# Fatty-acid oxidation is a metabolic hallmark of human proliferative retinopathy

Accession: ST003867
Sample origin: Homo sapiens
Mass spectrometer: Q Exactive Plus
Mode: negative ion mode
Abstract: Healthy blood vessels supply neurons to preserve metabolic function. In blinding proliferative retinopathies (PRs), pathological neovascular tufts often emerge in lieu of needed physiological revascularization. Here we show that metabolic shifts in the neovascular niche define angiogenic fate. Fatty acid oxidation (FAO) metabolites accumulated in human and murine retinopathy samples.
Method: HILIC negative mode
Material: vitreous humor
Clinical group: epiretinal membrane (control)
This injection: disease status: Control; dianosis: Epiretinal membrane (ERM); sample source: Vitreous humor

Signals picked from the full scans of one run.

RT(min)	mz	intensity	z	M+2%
9.06	94.981	1.0e7	-	-
9.06	155.002	3.4e6	-	-
9.06	76.970	2.0e6	-	-
9.08	194.906	2.5e6	-	-
9.09	94.981	9.6e6	-	-
9.09	76.970	2.2e6	-	-
9.09	116.929	2.2e6	-	-
9.18	94.981	9.9e6	-	-
9.18	155.002	3.1e6	-	-
9.22	76.970	2.1e6	-	-
9.24	76.970	2.3e6	-	-
9.25	94.981	9.3e6	-	-
9.30	76.970	2.1e6	-	-
9.35	76.970	2.1e6	-	-
9.37	172.958	6.0e7	1	-
9.37	94.981	1.0e7	-	-
9.37	76.970	2.2e6	-	-
9.42	94.981	1.0e7	-	-
9.43	94.981	9.6e6	-	-
9.44	76.970	2.2e6	-	-
9.47	94.981	1.1e7	1	-
9.51	76.970	2.2e6	-	-
9.52	94.981	1.0e7	-	-
9.53	94.981	9.7e6	-	-
9.54	76.970	2.2e6	-	-
9.57	94.981	9.6e6	-	-
9.60	76.970	2.1e6	-	-
9.62	94.981	9.3e6	-	-
9.65	155.002	3.6e6	-	-
9.66	94.981	9.5e6	-	-
9.69	155.002	3.5e6	-	-
9.72	94.981	9.9e6	-	-
9.75	76.970	2.1e6	-	-
9.77	191.020	6.0e7	1	1
9.77	111.009	6.0e6	-	-
9.77	155.002	3.7e6	-	-
9.81	76.970	2.0e6	-	-
9.83	94.981	9.4e6	-	-
9.86	172.958	5.9e7	-	-
9.86	76.970	2.2e6	-	-
